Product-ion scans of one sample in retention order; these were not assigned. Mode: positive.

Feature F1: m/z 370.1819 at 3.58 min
STRONG [>20%]: 86.097; 183.079; 195.155; 197.120; 202.089; 236.093; 244.945; 245.069; 284.132; 297.989; 309.003; 317.992; 319.972; 323.054; 325.048; 340.182; 340.687; 348.090; 367.052; 368.152; 368.197

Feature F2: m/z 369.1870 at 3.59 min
STRONG [>20%]: 89.063; 103.043; 111.080; 133.087; 135.047; 168.054; 177.111; 214.007; 221.015; 224.077; 227.095; 252.074; 265.084; 295.126; 305.154; 325.034; 367.054; 367.218

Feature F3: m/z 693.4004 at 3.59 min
STRONG [>20%]: 89.059; 103.039; 133.086; 177.114 | WEAK [<20%]: 87.045; 120.080; 131.069; 134.088; 137.076; 147.065; 163.098; 175.099; 180.099; 181.105; 191.095; 201.123; 221.143; 223.146; 292.088; 301.121; 348.139; 385.060; 462.190; 487.237; 497.223; 648.227; 673.300; 679.413; 690.245; 691.214

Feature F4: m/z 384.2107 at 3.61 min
STRONG [>20%]: 89.060; 133.086; 381.197; 381.698; 382.199 | WEAK [<20%]: 144.077; 177.112; 359.186; 359.684; 382.700

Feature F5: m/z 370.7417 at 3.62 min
STRONG [>20%]: 89.060; 133.086; 177.113 | WEAK [<20%]: 73.029; 80.055; 87.044; 90.063; 102.068; 122.064; 124.080; 131.071; 134.089; 144.076; 217.108; 221.139; 261.128; 331.173; 347.168

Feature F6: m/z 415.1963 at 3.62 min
STRONG [>20%]: 233.071; 251.081; 277.095; 370.173; 384.205; 392.186; 392.689 | WEAK [<20%]: 163.028; 180.104; 189.045; 207.055; 259.081; 303.117; 321.121; 326.147; 348.161; 348.664; 370.676; 371.173; 381.195; 381.699; 384.705; 393.193

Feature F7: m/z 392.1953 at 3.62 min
STRONG [>20%]: 87.044; 107.011; 111.041; 120.047; 122.061; 147.038; 149.032; 160.043; 175.058; 177.096; 180.099; 183.062; 193.064; 232.038; 271.142; 277.095; 305.153; 344.228; 390.221; 390.284

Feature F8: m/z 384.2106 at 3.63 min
STRONG [>20%]: 89.060; 133.086; 381.196; 381.698; 382.199 | WEAK [<20%]: 144.076; 177.112; 359.687

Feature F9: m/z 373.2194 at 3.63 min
STRONG [>20%]: 89.060; 133.086; 144.077; 177.112 | WEAK [<20%]: 87.044; 90.064; 102.068; 131.072; 134.090; 166.091; 178.116; 188.104; 199.095; 221.136; 265.167; 303.143; 305.156

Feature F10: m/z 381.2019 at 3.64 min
STRONG [>20%]: 381.196 | WEAK [<20%]: 89.060; 103.039; 133.086; 144.076; 177.113; 189.043; 196.085; 207.056; 218.096; 233.070; 240.111; 249.115; 251.081; 262.125; 277.099; 284.138; 321.121; 337.170; 359.185; 359.685; 360.178

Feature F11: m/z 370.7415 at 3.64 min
STRONG [>20%]: 89.060; 133.086; 177.112 | WEAK [<20%]: 73.028; 80.054; 83.087; 87.045; 90.064; 100.971; 102.070; 115.073; 124.081; 131.070; 134.087; 135.103; 144.077; 166.087; 175.094; 207.183; 214.055; 221.138; 243.119; 265.168; 331.174; 353.091; 368.240; 369.108; 369.236

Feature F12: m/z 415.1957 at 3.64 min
STRONG [>20%]: 233.069; 251.080; 348.161; 370.174; 384.206; 392.187; 392.694 | WEAK [<20%]: 126.091; 133.088; 156.102; 163.027; 171.113; 189.044; 207.051; 207.103; 210.071; 225.061; 233.151; 259.088; 277.101; 284.081; 321.115; 326.652; 345.115; 356.149; 370.668; 371.190; 376.193; 381.197; 381.697; 384.706; 385.140; 391.196; 393.189; 393.690; 398.080

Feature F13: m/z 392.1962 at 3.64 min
STRONG [>20%]: 84.079; 86.096; 120.082; 121.086; 133.083; 136.059; 144.139; 180.102; 187.107; 199.179; 233.070; 233.166; 236.129; 254.064; 279.167; 285.186; 299.110; 347.160; 347.199; 362.183; 373.154; 374.100; 390.236; 390.282

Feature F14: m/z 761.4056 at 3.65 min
STRONG [>20%]: 759.399 | WEAK [<20%]: 761.401

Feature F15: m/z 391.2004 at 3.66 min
STRONG [>20%]: 89.059; 120.080; 133.085; 177.113 | WEAK [<20%]: 86.097; 103.039; 127.042; 139.034; 146.098; 203.072; 233.161; 249.092; 261.034; 266.161; 270.119; 271.075; 285.039; 295.086; 355.805; 362.193; 363.209; 371.194; 389.156; 389.200

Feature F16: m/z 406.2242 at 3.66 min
STRONG [>20%]: 89.060; 133.086; 403.207; 403.711; 404.211 | WEAK [<20%]: 144.076; 177.112; 404.712

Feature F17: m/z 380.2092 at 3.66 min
STRONG [>20%]: 89.060; 102.067; 103.039; 133.085 | WEAK [<20%]: 73.029; 80.058; 87.045; 115.076; 121.089; 124.078; 131.069; 151.064; 155.019; 159.082; 166.088; 177.112; 180.104; 181.061; 205.090; 207.068; 221.138; 235.142; 245.094; 259.085; 276.163; 279.133; 284.137; 299.087; 311.136; 323.149; 346.206; 369.054; 380.210

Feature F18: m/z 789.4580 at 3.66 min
STRONG [>20%]: 133.086

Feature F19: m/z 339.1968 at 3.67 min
STRONG [>20%]: 136.076; 164.070 | WEAK [<20%]: 83.086; 84.083; 94.067; 122.061; 126.091; 136.981; 152.064; 156.101; 163.904; 165.072; 182.078; 189.055; 201.089; 209.044; 245.108; 321.186

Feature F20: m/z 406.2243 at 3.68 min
STRONG [>20%]: 89.060; 133.086; 177.113; 403.208; 403.711; 404.211 | WEAK [<20%]: 144.077

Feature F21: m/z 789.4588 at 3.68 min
STRONG [>20%]: 133.085

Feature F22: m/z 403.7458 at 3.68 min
STRONG [>20%]: 89.060; 133.087; 144.078; 166.090; 177.113; 196.085; 262.126; 381.197; 381.697 | WEAK [<20%]: 188.104; 218.099; 221.140; 233.071; 240.112; 251.081; 277.094; 284.137; 306.152; 321.125; 359.179; 365.149; 382.203

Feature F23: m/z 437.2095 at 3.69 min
STRONG [>20%]: 251.082; 277.096; 370.174; 392.185; 406.216; 406.717; 414.200; 414.701 | WEAK [<20%]: 89.059; 180.105; 189.043; 203.063; 207.056; 219.104; 233.071; 259.085; 295.113; 303.117; 326.144; 348.163; 365.153; 370.676; 392.691; 393.204; 403.207; 403.712; 407.220; 415.204; 416.198; 435.195

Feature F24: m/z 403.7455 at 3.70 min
STRONG [>20%]: 89.060; 103.039; 133.086; 144.077; 166.089; 177.113; 196.085; 218.100; 233.068; 240.111; 381.196; 381.699 | WEAK [<20%]: 131.070; 134.089; 147.064; 221.137; 251.076; 277.096; 284.137; 303.137; 321.118; 343.131; 359.186; 361.145; 402.184; 402.236

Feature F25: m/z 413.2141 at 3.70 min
STRONG [>20%]: 86.098; 89.060; 103.038; 133.085; 141.064; 147.067; 219.149; 229.171; 230.150; 233.071; 234.126; 245.187; 247.097; 251.090; 282.146; 284.274; 299.102; 302.075; 311.133; 325.078; 338.147; 357.253; 367.156; 369.065; 375.080; 384.198; 384.701; 387.072; 393.192; 411.209

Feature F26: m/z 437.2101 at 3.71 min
STRONG [>20%]: 388.223; 414.198; 434.228; 435.229 | WEAK [<20%]: 127.048; 233.072; 251.082; 277.095; 323.103; 334.213; 336.181; 339.052; 342.222; 343.129; 375.193; 378.107; 389.230; 391.243; 392.186; 392.686; 403.202; 406.187; 406.718; 414.250; 414.700; 415.027; 415.204; 416.218; 418.228; 420.146; 421.142; 434.315; 435.162

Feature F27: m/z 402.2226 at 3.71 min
STRONG [>20%]: 87.043; 89.060; 102.069; 103.039; 103.075; 133.089; 144.077; 147.064; 173.077; 177.110; 361.141; 365.161; 381.193 | WEAK [<20%]: 80.055; 126.089; 151.066; 166.089; 218.099; 220.090; 247.132; 262.115; 279.142; 300.175; 332.185; 355.149; 362.154; 381.705; 383.197; 400.118

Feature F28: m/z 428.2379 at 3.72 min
STRONG [>20%]: 89.060; 133.086; 425.222; 425.724; 426.223 | WEAK [<20%]: 144.077; 177.113; 403.208

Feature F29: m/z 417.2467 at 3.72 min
STRONG [>20%]: 89.060; 133.086; 144.077; 177.113 | WEAK [<20%]: 87.045; 90.063; 102.067; 131.072; 134.090; 166.090; 178.118; 188.103; 210.115; 221.138; 265.164; 283.175; 375.196; 391.193

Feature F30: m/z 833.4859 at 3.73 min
STRONG [>20%]: 89.060; 133.087

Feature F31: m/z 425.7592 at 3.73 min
STRONG [>20%]: 89.060; 133.086; 144.077; 166.090; 177.112; 221.137; 403.209; 403.711 | WEAK [<20%]: 131.072; 134.089; 178.114; 188.102; 196.088; 210.118; 218.099; 240.112; 262.123; 265.164; 277.098; 284.136; 306.152; 375.198; 419.229; 424.203

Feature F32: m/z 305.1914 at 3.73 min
STRONG [>20%]: 108.081; 120.081; 121.088; 124.076; 138.092; 162.091; 180.102 | WEAK [<20%]: 67.053; 93.070; 95.086; 96.086; 106.064; 109.085; 110.058; 110.097; 122.096; 148.075; 158.095; 166.086; 167.093; 172.112; 181.105; 182.114; 200.142; 217.176; 230.121; 231.124; 245.166; 246.168

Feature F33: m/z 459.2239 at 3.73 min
STRONG [>20%]: 428.228; 428.731; 436.212; 436.716 | WEAK [<20%]: 207.056; 233.070; 251.081; 277.093; 321.122; 326.149; 348.160; 370.175; 370.674; 392.188; 392.687; 414.200; 414.699; 425.222; 425.720; 429.233; 437.215

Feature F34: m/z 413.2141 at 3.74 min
STRONG [>20%]: 89.060; 133.087; 177.113; 413.211 | WEAK [<20%]: 73.027; 80.054; 87.044; 90.062; 95.048; 102.067; 103.038; 111.071; 117.092; 122.066; 124.080; 131.069; 134.089; 144.077; 155.098; 166.091; 168.110; 175.094; 178.115; 221.141; 261.129; 270.125; 287.150; 319.102; 331.175; 338.998; 347.099; 367.141; 373.203; 410.260; 411.279

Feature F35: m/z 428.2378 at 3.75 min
STRONG [>20%]: 89.059; 133.086; 425.222; 425.724; 426.224 | WEAK [<20%]: 144.077; 166.090; 177.112; 221.139

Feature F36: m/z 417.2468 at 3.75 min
STRONG [>20%]: 89.060; 133.086; 144.077; 177.112 | WEAK [<20%]: 80.055; 87.045; 90.063; 102.066; 122.064; 124.081; 131.072; 134.090; 166.090; 175.099; 178.117; 188.100; 199.093; 217.104; 221.138; 243.122; 258.161; 261.135; 265.163; 283.179; 287.147; 375.200; 391.193

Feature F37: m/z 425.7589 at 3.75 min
STRONG [>20%]: 89.060; 133.086; 144.076; 177.112; 240.114; 262.126; 403.208 | WEAK [<20%]: 103.038; 134.090; 166.090; 175.097; 178.119; 180.100; 188.104; 196.085; 208.097; 218.097; 221.135; 277.099; 331.165; 424.186

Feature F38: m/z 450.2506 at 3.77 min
STRONG [>20%]: 133.086; 447.233; 447.738 | WEAK [<20%]: 89.060; 144.077; 166.090; 177.113; 188.103; 425.227; 448.238; 448.736

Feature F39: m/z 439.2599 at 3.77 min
STRONG [>20%]: 89.060; 133.086; 144.077; 166.090; 177.112; 221.138 | WEAK [<20%]: 80.054; 87.043; 90.064; 102.067; 117.091; 124.082; 131.071; 134.089; 155.101; 175.095; 178.116; 188.103; 210.115; 259.114; 265.168; 331.175; 436.221

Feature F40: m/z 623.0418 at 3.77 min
STRONG [>20%]: 477.992; 540.007; 558.018 | WEAK [<20%]: 331.950; 351.961; 393.971; 413.979; 415.971; 455.989; 457.983; 475.996; 541.005

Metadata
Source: Homo sapiens
Instrument: maXis
Preparation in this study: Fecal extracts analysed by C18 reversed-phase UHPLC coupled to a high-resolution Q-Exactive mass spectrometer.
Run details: clinical group: ulcerative colitis; material: feces
Dataset: IBD Severity Part 2 Human Samples
